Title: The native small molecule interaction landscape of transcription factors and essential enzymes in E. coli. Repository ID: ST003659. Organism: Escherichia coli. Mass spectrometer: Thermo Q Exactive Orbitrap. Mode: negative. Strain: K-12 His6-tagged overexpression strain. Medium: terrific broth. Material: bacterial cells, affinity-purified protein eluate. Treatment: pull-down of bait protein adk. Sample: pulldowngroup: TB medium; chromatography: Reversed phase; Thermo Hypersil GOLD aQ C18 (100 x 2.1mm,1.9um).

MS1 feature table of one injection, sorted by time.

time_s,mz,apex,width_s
438,413.218,5.0e4,37
438,125.927,4.3e4,6
438,138.018,4.0e4,244
438,194.988,3.1e4,72
439,205.086,1.2e5,5
439,453.285,1.1e5,6
439,316.779,7.1e4,27
439,303.018,4.5e4,35
439,695.376,4.0e4,6
439,403.233,4.0e4,13
439,311.974,3.3e4,24
440,323.169,1.3e5,7
440,177.091,4.3e4,152
440,218.852,3.8e4,12
440,651.350,3.7e4,6
440,181.086,3.7e4,170
442,467.373,6.4e4,13
442,201.040,4.2e4,58
442,135.080,3.7e4,32
442,397.186,3.7e4,10
443,411.093,1.3e5,8
443,169.016,5.6e4,40
443,123.007,3.4e4,7
443,454.050,3.4e4,7
443,170.995,3.1e4,7
444,585.364,9.5e4,5
444,151.987,3.6e4,8
445,243.018,6.6e4,18
445,162.981,5.0e4,57
445,230.986,4.3e4,17
445,226.006,4.0e4,33
445,373.044,4.0e4,15
445,369.155,3.3e4,7
446,385.186,6.3e4,26
446,189.131,5.2e4,25
446,293.123,4.7e4,8
446,229.965,4.7e4,23
446,315.057,4.4e4,15
446,182.045,4.2e4,11
446,225.149,3.8e4,30
446,174.954,3.5e4,7
448,351.220,1.0e5,5
448,411.347,6.9e4,5
448,149.955,5.3e4,111
448,259.819,5.3e4,77
448,197.154,4.6e4,19
448,429.212,4.5e4,24
448,158.045,4.2e4,8
448,169.122,3.9e4,8
448,227.986,3.5e4,21
448,237.113,3.5e4,7
448,241.976,3.2e4,7
449,149.096,5.6e4,13
449,183.138,4.0e4,89
449,123.080,3.7e4,15
450,181.035,5.4e4,10
450,169.016,5.4e4,11
450,145.013,3.4e4,8
450,327.272,3.4e4,11
451,337.184,1.0e5,12
451,223.133,7.1e4,61
451,285.244,4.5e4,11
451,170.118,3.6e4,175
451,111.007,3.2e4,12
452,136.006,1.0e5,5
452,399.989,9.8e4,6
452,387.184,7.3e4,5
452,365.175,6.8e4,6
452,311.974,5.2e4,21
452,162.055,4.6e4,32
453,409.166,1.2e5,6
453,708.455,1.1e5,7
453,468.243,9.0e4,11
453,375.024,7.4e4,44
453,223.797,7.4e4,51
453,339.145,4.4e4,26
453,401.181,4.2e4,12
455,132.899,1.3e5,81
455,137.891,1.1e5,36
455,499.149,8.5e4,6
455,733.453,8.0e4,6
455,214.858,7.8e4,92
455,164.060,6.3e4,15
455,375.165,3.7e4,15
456,219.102,1.4e5,8
456,297.279,7.2e4,6
456,451.379,6.3e4,5
457,299.026,1.1e5,45
459,127.896,1.2e5,97
459,745.492,7.7e4,5
459,653.300,7.4e4,5
459,349.186,7.1e4,62
459,170.045,5.9e4,52
459,423.260,5.8e4,8
459,216.830,5.2e4,7
459,132.922,5.0e4,27
459,301.038,4.6e4,13
459,431.228,4.0e4,30
459,355.140,4.0e4,15
459,360.266,3.7e4,13
459,182.045,3.7e4,7
461,439.379,1.1e5,8
462,470.261,1.1e5,24
462,313.238,9.7e4,13
462,198.113,4.2e4,19
463,335.171,8.8e4,83
463,509.420,7.1e4,11
463,341.179,5.9e4,5
463,165.054,5.0e4,6
463,498.256,4.8e4,12
464,327.253,4.3e4,13
464,181.086,4.2e4,18
464,209.154,4.2e4,23
465,252.058,9.8e4,5
465,473.218,4.2e4,6
465,170.117,3.6e4,10
467,194.045,4.0e4,11
468,364.270,1.1e5,14
468,207.087,7.9e4,5
468,219.087,7.3e4,154
468,138.055,4.9e4,288
468,145.086,4.1e4,21
468,158.045,4.0e4,12
468,173.117,3.8e4,8
469,305.124,8.1e4,49
469,247.082,6.4e4,64
469,301.092,6.4e4,56
469,417.212,6.3e4,12
469,261.098,5.5e4,36
469,401.218,5.4e4,60
469,189.076,5.3e4,55
469,154.050,5.1e4,32
469,211.060,4.5e4,14
469,295.118,4.4e4,12
469,123.080,4.3e4,12
469,551.176,4.2e4,14
470,457.316,1.1e5,8
470,345.246,1.0e5,44
470,244.997,7.8e4,37
470,405.213,6.6e4,62
470,261.189,5.8e4,38
470,179.070,5.7e4,14
470,244.119,5.3e4,42
470,171.084,5.2e4,62
470,399.238,4.5e4,19
470,385.223,4.4e4,57
470,196.061,4.4e4,16
471,224.027,8.7e4,16
471,247.009,8.5e4,88
471,167.034,7.1e4,25
471,247.173,5.7e4,24
471,363.203,5.0e4,19
471,387.166,4.6e4,23
471,183.138,4.2e4,21
472,241.056,7.8e4,5
472,475.178,6.4e4,39
472,230.945,6.2e4,41
472,361.186,6.1e4,37
472,257.066,5.6e4,42
472,216.087,5.5e4,49
472,393.213,5.3e4,11
472,202.071,5.2e4,62
472,407.229,5.1e4,39
472,226.072,5.1e4,50
472,185.100,5.0e4,7
472,201.039,5.0e4,26
472,311.222,4.7e4,33
472,339.290,4.4e4,12
472,119.034,3.6e4,11
474,355.285,5.9e4,18
474,245.030,4.8e4,35
474,359.207,4.8e4,21
474,193.086,4.3e4,23
474,151.987,4.0e4,12
475,309.280,1.2e5,5
480,270.812,4.0e4,5
481,389.076,8.6e4,27
481,317.037,8.4e4,27
481,237.113,3.9e4,8
481,381.337,3.7e4,8
481,319.140,3.7e4,6
482,180.988,4.4e4,10
483,232.924,5.1e4,19
483,111.019,3.7e4,10
485,481.425,8.8e4,11
485,339.326,5.9e4,5
486,449.043,5.4e4,24
486,295.118,4.1e4,8
487,327.108,4.8e4,7
487,283.082,4.5e4,13
487,155.946,4.1e4,11
488,551.467,6.3e4,9
489,125.096,4.9e4,43
490,235.170,1.2e5,57
490,383.316,1.1e5,8
490,220.146,8.9e4,20
490,445.260,5.2e4,16
492,200.055,6.8e4,67
493,343.212,5.0e4,7
493,172.060,4.8e4,39
494,373.045,8.5e4,13
495,138.018,4.9e4,15
495,618.298,4.6e4,9
496,341.251,9.7e4,64
496,265.033,6.9e4,40
496,484.262,5.8e4,9
496,180.988,5.5e4,9
496,327.108,5.2e4,9
498,525.218,6.5e4,12
498,261.098,5.7e4,21
499,275.204,7.0e4,26
499,125.096,6.3e4,8
499,344.270,5.9e4,25
499,313.238,5.3e4,21
499,415.197,5.1e4,14
500,450.223,6.7e4,21
500,285.171,5.8e4,43
500,501.230,5.6e4,13
500,216.087,5.2e4,9
500,154.050,4.9e4,9
501,523.473,9.4e4,8
501,191.107,7.1e4,76
501,401.181,6.6e4,38
501,325.293,5.7e4,19
501,359.207,5.6e4,26
501,151.987,5.5e4,19
502,173.117,6.0e4,20
503,325.165,7.4e4,30
503,535.472,7.3e4,6
505,325.311,1.0e5,6
505,151.075,9.7e4,68
505,375.166,5.8e4,21
506,311.223,6.6e4,12
506,215.128,5.9e4,77
508,955.591,1.3e5,5
508,355.339,1.2e5,19
508,179.070,6.8e4,34
508,413.218,6.7e4,33
508,401.218,6.3e4,9
510,141.091,6.8e4,157
510,144.990,6.7e4,7
512,173.956,9.8e4,9
512,353.160,7.4e4,19
513,332.287,1.1e5,38
513,265.263,1.0e5,20
514,178.843,1.4e5,5
514,411.348,1.3e5,9
514,315.181,1.1e5,34
514,325.257,1.0e5,14
514,180.988,7.6e4,11
515,401.254,1.3e5,39
515,371.207,9.6e4,33
515,243.051,9.5e4,37
515,333.155,8.2e4,41
516,165.018,1.2e5,318
516,144.054,1.2e5,15
516,403.234,1.2e5,28
516,339.290,1.0e5,26
516,407.229,9.4e4,14
516,417.286,8.7e4,8
517,421.281,1.2e5,40
517,231.123,1.1e5,33
517,151.987,1.0e5,19
517,271.155,9.5e4,34
517,415.233,8.6e4,45
519,359.298,1.2e5,36
519,503.226,1.0e5,6
519,355.140,9.4e4,30
520,203.055,1.2e5,50
520,216.087,9.6e4,16
520,420.303,9.5e4,13
520,189.076,8.8e4,17
520,281.103,8.1e4,12
521,168.019,1.1e5,43
521,130.991,1.0e5,7
521,297.170,9.1e4,29
522,216.095,1.2e5,35
522,369.191,1.1e5,35
522,125.899,9.0e4,36
523,169.016,9.9e4,59
524,172.097,9.6e4,41
526,136.039,1.1e5,15
526,358.277,9.3e4,29
527,641.572,1.3e5,22
527,611.310,1.3e5,17
527,715.591,1.3e5,27
527,374.272,1.3e5,23
527,341.124,1.2e5,20
527,461.258,1.2e5,38
527,275.149,1.2e5,35
527,195.102,1.0e5,46
527,200.985,1.0e5,6
527,413.217,9.3e4,12
528,274.137,9.9e4,22
529,165.018,1.2e5,12
529,389.181,1.1e5,58
529,247.118,9.7e4,10
529,213.185,9.4e4,13
530,144.037,1.2e5,17
531,257.066,1.3e5,7
531,267.124,1.3e5,72
531,479.286,1.2e5,13
531,283.191,1.2e5,87
531,244.119,1.2e5,28
531,178.993,1.0e5,34
531,551.343,9.6e4,12
531,138.055,8.7e4,17
533,503.226,1.4e5,24
533,283.082,1.3e5,21
533,556.303,1.2e5,22
533,443.227,1.1e5,8
533,212.056,1.1e5,14
533,261.134,1.1e5,81
534,477.289,1.3e5,35
534,243.051,1.3e5,23
534,349.186,1.1e5,8
537,152.985,1.3e5,67
537,361.186,1.2e5,14
537,401.181,1.1e5,45
537,226.072,1.1e5,9
538,130.050,1.2e5,22
538,198.113,1.0e5,12
538,127.002,9.5e4,17
538,421.244,8.9e4,19
539,525.219,1.1e5,9
539,123.007,8.9e4,13
541,135.893,1.3e5,13
541,795.571,1.2e5,15
541,509.242,1.2e5,10
541,719.549,1.2e5,9
541,479.286,1.1e5,13
541,185.100,1.1e5,10
541,355.140,1.1e5,8
542,163.075,9.8e4,29
543,281.248,9.6e4,15
544,231.123,1.3e5,35
544,327.108,1.1e5,10
544,201.039,1.1e5,15
544,528.247,1.1e5,27
544,151.075,1.0e5,9
544,339.144,1.0e5,31
545,575.248,1.0e5,15
548,165.018,1.1e5,22
548,199.133,1.0e5,15
548,353.160,9.7e4,9
549,339.290,1.3e5,27
549,429.212,1.1e5,21
549,333.155,1.0e5,29
549,587.254,1.0e5,9
549,415.197,8.3e4,16
552,597.258,1.1e5,14
552,158.081,9.1e4,20
555,268.155,1.1e5,31
556,372.293,8.2e4,8
557,170.045,1.2e5,16
557,194.045,1.1e5,20
557,185.100,8.6e4,9
558,271.154,1.3e5,8
558,447.260,1.2e5,19
558,195.102,1.1e5,36
558,590.302,1.1e5,7
558,369.155,1.1e5,23
558,419.192,9.7e4,9
559,586.278,1.3e5,20
559,275.150,1.1e5,19
560,257.066,1.1e5,20
564,153.018,1.2e5,28
564,247.118,1.1e5,9
566,470.286,1.4e5,8
566,229.144,1.4e5,36
566,248.079,1.3e5,16
566,122.023,1.2e5,47
566,283.082,1.0e5,17
566,283.137,1.0e5,10
566,243.051,9.7e4,21
567,127.002,1.2e5,34
567,341.124,1.1e5,31
568,143.047,1.1e5,19
568,529.266,1.0e5,10
571,590.301,1.4e5,12
571,675.326,1.3e5,10
571,207.138,1.3e5,29
571,943.203,1.2e5,6
571,327.190,1.2e5,13
571,445.241,1.2e5,16
572,587.255,1.2e5,31
572,246.106,1.1e5,58
572,355.176,1.1e5,14
572,172.097,9.2e4,12
573,194.045,1.1e5,15
573,302.984,1.1e5,21
573,227.055,1.0e5,9
573,287.077,9.3e4,15
574,158.081,1.1e5,22
574,305.124,8.7e4,15
575,179.045,9.7e4,6
575,228.965,9.5e4,7
576,369.155,1.1e5,9
576,125.899,1.0e5,27
578,194.081,1.2e5,24
